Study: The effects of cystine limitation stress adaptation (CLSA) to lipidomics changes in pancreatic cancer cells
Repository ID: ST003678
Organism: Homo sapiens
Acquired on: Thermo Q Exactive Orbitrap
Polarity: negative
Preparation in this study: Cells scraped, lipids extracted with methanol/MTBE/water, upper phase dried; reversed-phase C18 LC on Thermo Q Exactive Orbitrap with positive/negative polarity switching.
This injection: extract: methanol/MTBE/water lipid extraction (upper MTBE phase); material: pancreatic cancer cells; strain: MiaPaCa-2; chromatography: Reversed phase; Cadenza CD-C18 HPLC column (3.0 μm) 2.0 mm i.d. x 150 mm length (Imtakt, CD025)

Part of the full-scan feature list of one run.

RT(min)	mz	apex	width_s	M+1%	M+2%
4.11	535.2757	5.5e4	31	-	-
4.11	498.2194	5.2e4	23	-	-
4.11	270.2155	5.2e4	37	-	-
4.17	473.2832	5.0e5	14	31	-
4.17	315.1453	3.0e5	23	14	-
4.17	337.2058	2.8e5	17	-	-
4.17	245.1761	2.8e5	14	-	-
4.17	408.1514	2.4e5	23	-	-
4.17	447.2243	2.4e5	23	-	-
4.17	255.0877	2.3e5	26	-	-
4.17	452.1773	2.2e5	31	-	-
4.17	897.0876	2.2e5	12	-	-
4.17	433.2087	2.1e5	20	-	-
4.17	373.1510	2.1e5	26	-	-
4.17	283.1189	2.0e5	17	-	-
4.17	387.1665	1.9e5	28	-	-
4.17	347.1715	1.9e5	53	-	-
4.17	263.1136	1.9e5	28	-	-
4.17	392.1561	1.9e5	14	-	-
4.17	318.1279	1.8e5	23	-	-
4.17	498.2662	1.8e5	12	-	-
4.17	466.1932	1.6e5	20	-	-
4.17	345.1195	1.6e5	23	-	-
4.17	199.0619	1.6e5	100	-	-
4.17	257.1397	1.6e5	43	-	-
4.17	549.2546	1.5e5	23	-	-
4.17	385.1504	1.5e5	18	-	-
4.17	437.2033	1.4e5	35	-	-
4.17	519.2444	1.4e5	18	-	-
4.17	465.2343	1.4e5	18	-	-
4.17	160.0705	1.4e5	20	-	-
4.17	301.0931	1.4e5	26	-	-
4.17	463.1821	1.4e5	17	-	-
4.17	307.1401	1.3e5	23	-	-
4.17	299.1501	1.2e5	20	-	-
4.17	333.2205	1.2e5	26	-	-
4.17	423.1877	1.2e5	31	-	-
4.17	219.0878	1.2e5	32	-	-
4.17	526.2140	1.2e5	29	-	-
4.17	385.1868	1.2e5	20	-	-
4.17	380.1563	1.2e5	26	-	-
4.17	260.1221	1.2e5	22	-	-
4.17	464.1776	1.2e5	17	-	-
4.17	277.1293	1.2e5	17	-	-
4.17	269.1030	1.1e5	23	-	-
4.17	373.0110	1.1e5	43	-	-
4.17	611.2943	1.1e5	20	-	-
4.17	331.1765	1.1e5	29	-	-
4.17	239.0600	1.0e5	8	-	-
4.17	352.1253	1.0e5	26	-	-
4.17	451.1823	1.0e5	17	-	-
4.17	263.0771	1.0e5	17	-	-
4.17	313.1656	9.9e4	18	-	-
4.17	363.1302	9.7e4	20	-	-
4.17	258.9161	9.5e4	35	-	-
4.17	362.1543	9.4e4	28	-	-
4.17	591.2665	8.7e4	23	-	-
4.17	438.1621	7.8e4	23	-	-
4.17	538.2527	7.7e4	11	-	-
4.17	605.2821	7.0e4	51	-	-
4.17	497.2238	5.6e4	42	-	-
4.17	501.1963	5.2e4	27	-	-
4.20	417.1771	3.0e5	26	-	-
4.20	217.0722	2.7e5	26	-	-
4.20	315.1087	2.7e5	20	-	-
4.20	475.2188	2.5e5	23	-	-
4.20	479.2145	2.4e5	23	-	-
4.20	391.1980	2.4e5	36	-	-
4.20	335.1354	2.2e5	26	-	-
4.20	535.3516	2.2e5	17	41	-
4.20	359.1358	2.1e5	23	-	-
4.20	436.1816	2.0e5	20	-	-
4.20	433.1722	2.0e5	23	-	-
4.20	510.2201	1.7e5	23	-	-
4.20	389.1456	1.6e5	37	-	-
4.20	339.2907	1.6e5	8	-	-
4.20	375.1300	1.6e5	26	-	-
4.20	334.1145	1.6e5	23	-	-
4.20	379.1616	1.5e5	83	-	-
4.20	535.2395	1.4e5	38	-	-
4.20	465.1981	1.3e5	28	-	-
4.20	167.0721	1.3e5	23	-	-
4.20	213.0387	1.3e5	36	-	-
4.20	533.2604	1.3e5	29	-	-
4.20	496.2037	1.3e5	20	-	-
4.20	476.8766	1.3e5	33	-	-
4.20	174.0496	1.2e5	26	-	-
4.20	394.1358	1.2e5	28	-	-
4.20	401.1457	1.2e5	23	-	-
4.20	376.1703	1.2e5	16	-	-
4.20	377.1820	1.1e5	26	-	-
4.20	517.2288	1.1e5	23	-	-
4.20	415.1613	1.1e5	33	-	-
4.20	445.1716	1.1e5	18	-	-
4.20	420.1965	1.1e5	28	-	-
4.20	393.1771	1.1e5	23	-	-
4.20	261.1343	1.0e5	38	-	-
4.20	503.2500	1.0e5	20	-	-
4.20	277.0929	1.0e5	26	-	-
4.20	420.1515	1.0e5	26	-	-
4.20	480.2097	1.0e5	18	-	-
4.20	417.2134	1.0e5	28	-	-
4.20	338.1095	1.0e5	18	-	-
4.20	406.1359	9.8e4	20	-	-
4.20	547.2390	9.6e4	20	-	-
4.20	431.2290	9.6e4	20	-	-
4.20	371.1347	9.0e4	30	-	-
4.20	424.1829	9.0e4	26	-	-
4.20	159.0308	8.4e4	27	-	-
4.20	443.1928	8.3e4	23	-	-
4.20	471.1861	8.1e4	23	-	-
4.20	410.1674	8.0e4	33	-	-
4.20	341.1610	7.3e4	22	-	-
4.20	336.1301	7.1e4	26	-	-
4.20	341.1245	6.5e4	94	-	-
4.20	317.0881	5.2e4	33	-	-
4.25	388.2531	3.6e5	20	28	-
4.25	421.1721	1.3e5	37	-	-
4.25	342.2654	1.3e5	13	-	-
4.25	415.1980	1.3e5	18	-	-
4.25	482.1879	1.2e5	18	-	-
4.25	454.1936	1.2e5	26	-	-
4.25	343.1765	1.1e5	23	-	-
4.25	331.1036	9.4e4	29	-	-
4.25	522.2193	8.9e4	17	-	-
4.25	304.1122	8.7e4	26	-	-
4.25	323.1351	8.4e4	26	-	-
4.25	327.1453	8.1e4	26	-	-
4.25	258.1064	7.2e4	23	-	-
4.25	211.1346	7.1e4	40	-	-
4.25	322.1145	7.0e4	20	-	-
4.25	153.0566	6.4e4	13	-	-
4.30	216.0962	1.0e5	11	-	-
4.30	450.1622	9.6e4	23	-	-
4.30	320.0989	8.5e4	29	-	-
4.30	422.2683	8.1e4	11	-	-
4.30	531.2072	6.5e4	39	-	-
4.30	507.2450	6.1e4	44	-	-
4.30	473.1652	6.0e4	34	-	-
4.30	440.1780	5.4e4	24	-	-
4.35	255.2330	9.4e4	18	-	-
4.35	257.2124	8.9e4	35	-	-
4.35	616.3647	8.5e4	11	-	-
4.35	297.1346	6.3e4	65	-	-
4.35	163.0410	6.2e4	11	-	-
4.39	391.2129	9.0e4	17	-	-
4.44	444.3337	4.5e5	18	25	-
4.44	190.9292	4.0e5	13	-	-
4.44	278.1763	1.1e5	25	-	-
4.44	384.9357	1.0e5	47	-	-
4.48	795.2788	2.7e5	21	-	-
4.48	381.2320	1.7e5	19	-	-
4.48	728.3091	1.6e5	18	-	-
4.48	1317.5964	7.7e4	10	-	-
4.51	145.9245	1.7e5	13	-	-
4.51	285.2437	1.1e5	13	-	-
4.51	245.1395	9.8e4	42	-	-
4.51	386.2917	9.2e4	8	-	-
4.51	255.1604	6.9e4	50	-	-
4.54	347.2444	1.8e5	13	-	-
4.54	568.3538	1.1e5	10	-	-
4.54	429.1391	8.7e4	13	-	-
4.54	191.9470	7.7e4	20	-	-
4.58	470.3491	3.4e5	17	29	-
4.58	727.3056	3.3e5	21	-	-
4.58	230.9562	1.7e5	30	-	-
4.58	299.9196	1.5e5	13	-	-
4.58	671.2699	1.4e5	16	-	-
4.58	464.2657	1.4e5	13	-	-
4.58	194.0829	7.5e4	19	-	-
4.58	455.0139	7.1e4	32	-	-
4.61	269.2122	3.9e5	20	24	-
4.61	452.3152	2.4e5	16	43	-
4.61	383.3283	2.1e5	13	-	-
4.61	351.2032	1.2e5	11	-	-
4.61	437.2471	1.0e5	20	-	-
4.61	158.0831	9.2e4	12	-	-
4.61	461.1664	8.2e4	39	-	-
4.65	452.2787	2.3e5	15	39	-
4.65	489.2343	1.0e5	65	-	-
4.65	213.0160	8.6e4	24	-	-
4.65	399.1669	8.6e4	12	-	-
4.65	563.2353	8.0e4	16	-	-
4.70	344.9794	1.5e5	59	-	-
4.70	368.2812	1.3e5	12	-	-
4.70	469.0302	9.0e4	19	-	-
4.70	405.0175	8.5e4	20	-	-
4.70	423.0083	7.1e4	25	-	-
4.72	445.1718	1.4e5	9	-	-
4.72	444.9733	8.9e4	23	-	-
4.72	437.0234	8.2e4	26	-	-
4.77	608.3194	2.8e5	14	-	-
4.77	363.2312	2.0e5	19	-	-
4.77	316.2133	1.9e5	19	-	-
4.77	255.0263	9.6e4	9	-	-
4.77	637.3096	9.2e4	18	-	-
4.77	435.2241	8.2e4	21	-	-
4.77	257.2124	7.9e4	29	-	-
4.77	533.2237	7.8e4	35	-	-
4.80	479.2979	4.8e5	16	-	-
